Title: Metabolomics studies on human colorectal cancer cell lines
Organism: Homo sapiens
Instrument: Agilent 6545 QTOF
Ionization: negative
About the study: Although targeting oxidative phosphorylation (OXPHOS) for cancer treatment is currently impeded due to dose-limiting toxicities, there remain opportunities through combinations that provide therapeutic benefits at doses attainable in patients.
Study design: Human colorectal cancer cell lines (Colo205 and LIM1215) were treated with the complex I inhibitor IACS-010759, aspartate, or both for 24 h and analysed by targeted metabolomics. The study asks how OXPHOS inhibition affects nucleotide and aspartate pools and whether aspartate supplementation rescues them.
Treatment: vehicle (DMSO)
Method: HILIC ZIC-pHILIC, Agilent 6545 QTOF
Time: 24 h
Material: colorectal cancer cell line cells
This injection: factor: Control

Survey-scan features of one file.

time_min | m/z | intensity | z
2.10 | 1016.132 | 2.0e4 | 1
2.10 | 233.020 | 2.0e4 | -
2.10 | 599.099 | 1.9e4 | 2
2.10 | 138.020 | 1.9e4 | -
2.10 | 426.083 | 1.9e4 | 2
2.10 | 716.605 | 1.8e4 | -
2.10 | 164.035 | 1.8e4 | -
2.10 | 617.165 | 1.8e4 | -
2.10 | 298.035 | 1.8e4 | -
2.10 | 390.107 | 1.7e4 | -
2.10 | 547.081 | 1.6e4 | 1
2.10 | 835.156 | 1.6e4 | 1
2.10 | 538.091 | 1.5e4 | -
2.10 | 189.030 | 1.5e4 | -
2.10 | 653.081 | 1.5e4 | -
2.10 | 347.124 | 1.4e4 | -
2.10 | 238.051 | 1.3e4 | -
2.10 | 282.044 | 1.2e4 | -
2.10 | 206.009 | 1.1e4 | -
2.10 | 224.020 | 1.1e4 | -
2.10 | 138.033 | 1.1e4 | -
2.10 | 852.180 | 1.1e4 | -
2.10 | 669.112 | 1.1e4 | -
2.10 | 853.172 | 1.1e4 | 1
2.10 | 707.600 | 1.1e4 | -
2.10 | 233.039 | 1.0e4 | -
2.10 | 1034.145 | 1.0e4 | -
2.11 | 252.015 | 1.3e5 | 1
2.11 | 252.034 | 7.3e4 | -
2.11 | 252.998 | 3.1e4 | -
2.11 | 344.041 | 1.6e4 | 1
2.12 | 435.104 | 1.3e5 | -
2.12 | 208.025 | 1.2e4 | -
2.12 | 508.110 | 1.1e4 | 1
2.68 | 471.942 | 1.1e4 | -
2.93 | 131.013 | 1.3e4 | -
2.96 | 352.076 | 1.1e4 | -
3.05 | 126.904 | 1.0e4 | -
3.11 | 904.618 | 1.5e4 | 1
3.12 | 778.512 | 4.2e4 | 1
3.14 | 888.610 | 2.3e4 | -
3.14 | 906.631 | 1.0e4 | 1
3.19 | 814.558 | 1.0e4 | -
3.23 | 885.548 | 8.7e4 | 1
3.23 | 788.543 | 8.5e4 | 1
3.23 | 883.532 | 2.3e4 | 1
3.23 | 745.499 | 1.7e4 | -
3.24 | 863.564 | 1.3e5 | 1
3.24 | 887.563 | 5.9e4 | 1
3.24 | 911.561 | 1.0e4 | -
3.25 | 473.280 | 2.6e5 | 1
3.25 | 473.304 | 1.3e5 | -
3.25 | 835.533 | 8.7e4 | 1
3.25 | 861.548 | 7.2e4 | 1
3.25 | 773.533 | 4.6e4 | -
3.25 | 747.516 | 3.3e4 | -
3.25 | 786.528 | 2.7e4 | -
3.25 | 915.595 | 1.9e4 | 1
3.25 | 421.225 | 1.7e4 | -
3.25 | 859.533 | 1.5e4 | 1
3.25 | 807.499 | 1.4e4 | 1
3.25 | 889.607 | 1.2e4 | -
3.25 | 465.304 | 1.0e4 | -
3.26 | 774.539 | 3.7e4 | -
3.26 | 833.518 | 3.4e4 | 1
3.26 | 655.420 | 2.0e4 | 1
3.27 | 760.513 | 5.3e4 | 1
3.27 | 732.482 | 1.0e4 | 1
3.28 | 473.400 | 8.0e4 | -
3.29 | 775.544 | 1.7e4 | -
3.29 | 474.425 | 1.4e4 | -
3.30 | 772.527 | 2.0e4 | -
3.30 | 727.544 | 1.2e4 | -
3.30 | 421.249 | 1.0e4 | 1
3.32 | 474.401 | 2.8e4 | 1
3.32 | 790.539 | 2.3e4 | -
3.32 | 340.202 | 1.2e4 | -
3.32 | 194.988 | 1.1e4 | -
3.32 | 699.501 | 1.1e4 | -
3.33 | 529.462 | 5.9e4 | 1
3.33 | 746.513 | 3.9e4 | -
3.33 | 253.216 | 2.4e4 | 1
3.33 | 749.530 | 2.1e4 | 1
3.33 | 648.626 | 1.9e4 | -
3.33 | 326.186 | 1.6e4 | 1
3.33 | 419.250 | 1.5e4 | -
3.33 | 535.519 | 1.5e4 | -
3.33 | 720.495 | 1.4e4 | -
3.33 | 530.489 | 1.1e4 | -
3.33 | 844.573 | 1.1e4 | -
3.34 | 281.247 | 7.1e4 | 1
3.34 | 281.267 | 3.6e4 | -
3.34 | 537.509 | 1.9e4 | 1
3.34 | 495.244 | 1.6e4 | 1
3.34 | 776.549 | 1.3e4 | -
3.34 | 741.583 | 1.3e4 | -
3.35 | 846.585 | 1.2e5 | 1
3.35 | 646.612 | 5.4e4 | 1
3.35 | 819.551 | 4.5e4 | -
3.35 | 716.552 | 2.3e4 | -
3.35 | 832.602 | 2.1e4 | 1
3.35 | 563.551 | 2.0e4 | -
3.35 | 700.525 | 1.9e4 | 1
3.35 | 723.514 | 1.0e4 | -
3.35 | 130.992 | 1.0e4 | -
3.36 | 748.526 | 4.8e4 | -
3.36 | 339.220 | 2.7e4 | -
3.36 | 726.542 | 1.8e4 | -
3.37 | 536.506 | 5.1e4 | -
3.37 | 325.202 | 3.9e4 | -
3.37 | 744.552 | 2.8e4 | -
3.37 | 742.568 | 2.5e4 | -
3.37 | 253.235 | 1.2e4 | -
3.37 | 180.989 | 1.1e4 | -
3.37 | 845.580 | 1.0e4 | -
3.38 | 821.572 | 8.6e4 | 1
3.38 | 818.554 | 7.5e4 | -
3.38 | 339.198 | 5.3e4 | -
3.38 | 742.538 | 4.5e4 | 1
3.38 | 766.533 | 3.7e4 | -
3.38 | 715.567 | 1.8e4 | -
3.38 | 787.537 | 1.7e4 | -
3.38 | 312.171 | 1.7e4 | -
3.38 | 791.535 | 1.1e4 | -
3.39 | 325.182 | 7.8e4 | -
3.39 | 716.519 | 4.0e4 | 1
3.39 | 778.556 | 3.4e4 | -
3.39 | 804.573 | 2.3e4 | 1
3.39 | 722.510 | 2.1e4 | -
3.39 | 834.559 | 1.1e4 | -
3.41 | 806.588 | 5.3e4 | 1
3.41 | 848.594 | 2.5e4 | 1
3.41 | 745.550 | 1.4e4 | -
3.41 | 714.539 | 1.2e4 | -
3.42 | 820.570 | 1.8e5 | -
3.42 | 311.168 | 8.0e4 | -
3.42 | 265.147 | 5.3e4 | -
3.42 | 311.187 | 4.0e4 | 1
3.42 | 265.166 | 2.7e4 | -
3.42 | 714.502 | 1.7e4 | -
3.42 | 767.537 | 1.7e4 | -
3.42 | 256.235 | 1.3e4 | -
3.43 | 792.539 | 9.8e4 | 1
3.43 | 297.152 | 2.8e4 | -
3.43 | 361.258 | 1.9e4 | -
3.43 | 779.559 | 1.6e4 | -
3.44 | 283.282 | 3.8e4 | 1
3.44 | 297.170 | 1.5e4 | -
3.45 | 780.570 | 1.6e4 | -
3.45 | 729.496 | 1.4e4 | -
3.46 | 765.550 | 1.0e4 | -
3.47 | 283.263 | 7.7e4 | 1
3.47 | 255.251 | 3.8e4 | 1
3.47 | 671.459 | 2.0e4 | -
3.51 | 255.232 | 7.4e4 | -
3.52 | 323.148 | 3.0e4 | 1
3.53 | 764.546 | 2.6e4 | -
3.53 | 323.169 | 1.6e4 | 1
3.55 | 280.982 | 1.0e4 | -
3.56 | 279.159 | 1.8e4 | 1
3.56 | 295.154 | 1.5e4 | -
3.56 | 221.172 | 1.5e4 | -
3.58 | 267.160 | 1.5e4 | 1
3.60 | 221.154 | 2.8e4 | -
3.60 | 613.416 | 1.4e4 | 1
3.61 | 293.175 | 1.7e5 | 1
3.61 | 230.986 | 1.5e4 | -
3.62 | 293.196 | 8.8e4 | 1
3.62 | 309.170 | 8.2e4 | 1
3.62 | 309.191 | 4.4e4 | 1
3.62 | 763.559 | 4.1e4 | -
3.65 | 271.118 | 1.6e4 | -
3.65 | 236.105 | 1.2e4 | -
3.71 | 269.138 | 1.2e4 | 1
3.83 | 209.094 | 1.4e4 | -
4.12 | 242.175 | 1.1e5 | -
4.13 | 242.194 | 5.2e4 | 1
4.15 | 243.179 | 1.7e4 | -
4.30 | 494.969 | 1.1e4 | -
4.30 | 444.972 | 1.1e4 | -
4.35 | 981.995 | 9.1e5 | -
4.35 | 394.976 | 1.1e4 | -
4.36 | 228.160 | 3.8e4 | 1
4.36 | 228.178 | 1.9e4 | -
4.36 | 239.139 | 1.4e4 | -
4.40 | 297.170 | 2.3e5 | 1
4.40 | 297.189 | 1.2e5 | 1
4.40 | 341.159 | 6.7e4 | 1
4.40 | 341.181 | 3.6e4 | 1
4.40 | 235.170 | 3.0e4 | 1
4.41 | 235.189 | 1.5e4 | 1
4.51 | 303.144 | 3.5e4 | 1
4.51 | 303.164 | 1.7e4 | 1
4.52 | 241.144 | 9.6e4 | 1
4.52 | 214.145 | 5.9e4 | 1
4.52 | 241.162 | 4.7e4 | -
4.52 | 214.162 | 2.9e4 | 1
4.53 | 237.124 | 8.8e4 | 1
4.53 | 237.142 | 4.2e4 | 1
4.53 | 61.989 | 2.7e4 | -
4.53 | 289.128 | 2.2e4 | 1
4.53 | 61.999 | 1.6e4 | -
4.53 | 337.153 | 1.1e4 | -
4.53 | 289.148 | 1.0e4 | -
4.54 | 243.160 | 1.5e4 | -
4.56 | 211.097 | 1.5e4 | 1
4.69 | 119.036 | 1.7e5 | -
4.71 | 120.914 | 2.2e4 | -
4.76 | 116.921 | 6.8e4 | -
4.80 | 118.904 | 1.4e5 | -
4.80 | 118.918 | 7.2e4 | -
4.81 | 116.907 | 1.4e5 | -
4.85 | 120.901 | 4.6e4 | -
5.03 | 119.050 | 8.4e4 | -
5.31 | 120.040 | 1.2e4 | -
5.73 | 196.028 | 1.4e4 | -
5.77 | 353.048 | 1.3e4 | 1
5.84 | 435.106 | 1.1e4 | -
5.95 | 435.105 | 1.3e4 | -
5.96 | 252.015 | 2.1e4 | -
5.96 | 252.034 | 1.1e4 | -
6.22 | 435.083 | 2.4e4 | -
6.28 | 435.105 | 1.3e4 | -
6.69 | 352.076 | 1.9e4 | -
6.71 | 283.263 | 1.4e4 | -
6.75 | 255.232 | 1.1e4 | -
6.78 | 135.971 | 1.2e4 | -
6.81 | 996.011 | 4.0e4 | -
7.04 | 311.168 | 1.7e4 | -
7.04 | 544.966 | 1.0e4 | -
7.06 | 498.952 | 1.1e4 | -
7.10 | 248.974 | 1.2e7 | -
7.11 | 249.992 | 1.8e5 | -
7.11 | 416.089 | 1.2e4 | -
7.13 | 471.942 | 1.7e4 | -
7.13 | 198.954 | 9.9e3 | -
7.14 | 249.975 | 3.2e5 | -
7.14 | 325.183 | 1.5e4 | -
7.15 | 417.095 | 2.5e4 | -
7.15 | 339.924 | 2.5e4 | -
7.16 | 1169.974 | 6.3e4 | 1
7.16 | 337.926 | 5.6e4 | -
7.17 | 337.904 | 1.1e5 | -
7.17 | 560.874 | 6.2e4 | -
7.17 | 339.902 | 4.6e4 | -
7.17 | 560.899 | 3.0e4 | -
7.17 | 562.873 | 2.8e4 | -
7.18 | 388.968 | 1.5e4 | -
7.19 | 353.048 | 1.7e5 | 1
7.19 | 237.124 | 1.6e5 | 1
7.19 | 353.071 | 8.7e4 | 1
7.19 | 237.143 | 7.8e4 | 1
7.19 | 127.040 | 1.9e4 | -
7.20 | 190.054 | 6.3e4 | 1
7.20 | 297.170 | 4.5e4 | 1
7.20 | 190.070 | 3.0e4 | -
7.20 | 297.190 | 2.1e4 | -
7.20 | 303.144 | 1.7e4 | -
7.20 | 371.059 | 1.6e4 | 1
7.20 | 341.159 | 1.5e4 | 1
7.20 | 289.129 | 1.5e4 | 1
7.20 | 121.029 | 1.5e4 | -
7.20 | 171.029 | 1.2e4 | -
7.20 | 227.128 | 1.2e4 | -
7.20 | 129.055 | 1.2e4 | -
7.20 | 214.144 | 1.1e4 | -
7.20 | 143.021 | 1.1e4 | -
7.22 | 176.038 | 7.0e4 | 1
7.22 | 186.113 | 4.5e4 | 1
7.22 | 176.054 | 3.4e4 | -
7.22 | 61.989 | 2.7e4 | -
7.22 | 186.130 | 2.3e4 | 1
7.22 | 173.045 | 2.2e4 | -
7.22 | 134.047 | 1.8e4 | -
7.22 | 124.991 | 1.8e4 | -
7.22 | 61.998 | 1.4e4 | -
7.22 | 178.051 | 1.3e4 | -
7.22 | 134.061 | 1.2e4 | -
7.22 | 173.060 | 1.1e4 | -
7.22 | 189.076 | 1.1e4 | -
7.68 | 134.006 | 1.0e4 | -
7.71 | 133.991 | 1.9e4 | -
7.75 | 435.105 | 1.5e4 | -
8.14 | 435.105 | 1.5e4 | -
8.39 | 435.104 | 1.5e4 | -
8.59 | 252.034 | 1.1e4 | 1
8.61 | 435.083 | 3.2e4 | -
8.75 | 187.061 | 2.3e4 | 1
8.77 | 187.077 | 1.1e4 | -
8.94 | 435.105 | 1.6e4 | -
9.27 | 252.014 | 1.9e4 | -
9.38 | 322.098 | 1.3e4 | -
9.39 | 322.077 | 2.6e4 | 1
9.40 | 437.214 | 2.8e4 | 1
9.40 | 281.098 | 2.5e4 | 1
9.42 | 128.021 | 2.2e4 | -
9.42 | 61.998 | 1.8e4 | -
9.44 | 218.103 | 2.8e5 | 1
9.44 | 218.120 | 1.4e5 | -
9.44 | 417.095 | 2.2e4 | -
9.44 | 281.117 | 1.3e4 | -
9.44 | 146.082 | 1.2e4 | -
9.45 | 86.000 | 1.9e4 | -
9.47 | 219.124 | 1.5e4 | -
9.49 | 88.040 | 1.1e4 | -
9.56 | 352.098 | 1.1e4 | -
9.57 | 86.012 | 1.1e4 | -
9.72 | 82.966 | 1.9e4 | -
9.74 | 164.002 | 1.5e4 | 1
9.74 | 84.951 | 1.3e4 | -
9.75 | 82.954 | 3.9e4 | -
9.93 | 130.051 | 1.2e4 | -
10.06 | 166.034 | 4.3e4 | -
10.07 | 166.018 | 8.7e4 | 1
10.45 | 435.105 | 1.2e4 | -
10.50 | 352.098 | 1.0e4 | -
10.80 | 160.061 | 3.3e4 | 1
10.82 | 160.077 | 1.8e4 | 1
10.83 | 344.978 | 1.0e4 | -
10.98 | 89.024 | 5.0e4 | -
11.01 | 89.036 | 2.4e4 | -
11.03 | 187.041 | 2.0e4 | -
11.03 | 187.058 | 1.1e4 | -
11.04 | 164.071 | 1.2e5 | 1
11.04 | 164.087 | 5.9e4 | -
11.18 | 146.044 | 1.0e4 | -
11.49 | 982.999 | 1.7e5 | 1
11.51 | 61.989 | 3.6e4 | -
11.54 | 61.999 | 1.9e4 | -
11.78 | 217.083 | 1.0e4 | 1
11.84 | 136.107 | 3.9e4 | -
11.85 | 136.121 | 1.9e4 | -
11.86 | 130.087 | 1.1e5 | -
11.88 | 130.100 | 5.4e4 | -
11.88 | 111.020 | 1.0e4 | -
11.89 | 128.035 | 7.2e5 | 1
11.90 | 128.049 | 2.9e5 | 1
11.92 | 279.060 | 1.2e4 | -
11.97 | 128.021 | 1.4e4 | -
12.02 | 302.000 | 2.3e4 | 1
12.02 | 302.020 | 1.1e4 | 1
12.07 | 131.009 | 1.0e4 | -
12.15 | 126.904 | 3.3e4 | -
12.16 | 126.919 | 1.7e4 | -
12.36 | 187.072 | 1.5e4 | -
12.47 | 130.087 | 1.2e5 | -
12.47 | 130.101 | 5.9e4 | 1
12.51 | 98.025 | 1.9e4 | -
12.54 | 116.035 | 3.3e4 | 1
12.54 | 74.025 | 2.6e4 | -
12.54 | 116.048 | 1.5e4 | 1
12.55 | 146.060 | 2.2e5 | 1
12.55 | 74.035 | 1.3e4 | -
12.56 | 146.046 | 4.3e5 | 1
12.57 | 84.045 | 1.3e4 | -
12.59 | 417.095 | 1.9e4 | -
12.59 | 320.010 | 1.4e4 | 1
12.76 | 124.991 | 1.4e4 | -
12.85 | 148.059 | 2.2e4 | -
12.86 | 148.044 | 4.5e4 | -
12.96 | 172.069 | 1.6e4 | -
12.98 | 171.081 | 8.2e4 | -
12.98 | 203.100 | 1.2e4 | 1
13.00 | 171.066 | 1.7e5 | -
13.01 | 157.050 | 3.1e4 | -
13.01 | 157.065 | 1.5e4 | -
13.01 | 127.090 | 1.3e4 | 1
13.03 | 127.076 | 2.7e4 | -
13.05 | 203.082 | 2.6e4 | -
13.18 | 157.025 | 2.3e4 | -
13.30 | 151.026 | 1.3e4 | 1
13.47 | 179.034 | 1.6e4 | -
13.97 | 159.066 | 1.0e4 | -
14.05 | 149.045 | 1.1e4 | -
14.06 | 116.085 | 4.0e4 | -
14.06 | 122.098 | 1.5e4 | -
14.07 | 116.071 | 7.6e4 | -
14.10 | 122.085 | 3.0e4 | -
14.41 | 114.056 | 6.5e4 | 1
14.41 | 114.069 | 3.3e4 | 1
14.59 | 111.020 | 1.1e4 | -
14.61 | 287.051 | 1.8e4 | 1
14.61 | 334.991 | 1.2e4 | 1
14.61 | 136.047 | 1.1e4 | -
14.65 | 239.003 | 2.7e4 | 1
14.65 | 316.981 | 1.0e4 | -
14.67 | 135.030 | 4.3e5 | 1
14.67 | 135.044 | 2.3e5 | -
14.67 | 239.022 | 1.5e4 | 1
14.70 | 308.995 | 1.3e4 | -
14.72 | 129.033 | 1.4e4 | 1
14.75 | 85.029 | 1.8e4 | -
14.77 | 129.019 | 3.3e4 | -
14.81 | 180.066 | 1.1e5 | -
14.82 | 180.082 | 5.2e4 | 1
14.88 | 354.031 | 1.5e4 | -
14.89 | 245.062 | 2.1e4 | 1
14.89 | 181.070 | 1.1e4 | -
14.90 | 245.043 | 4.1e4 | -
14.91 | 115.003 | 4.9e4 | -
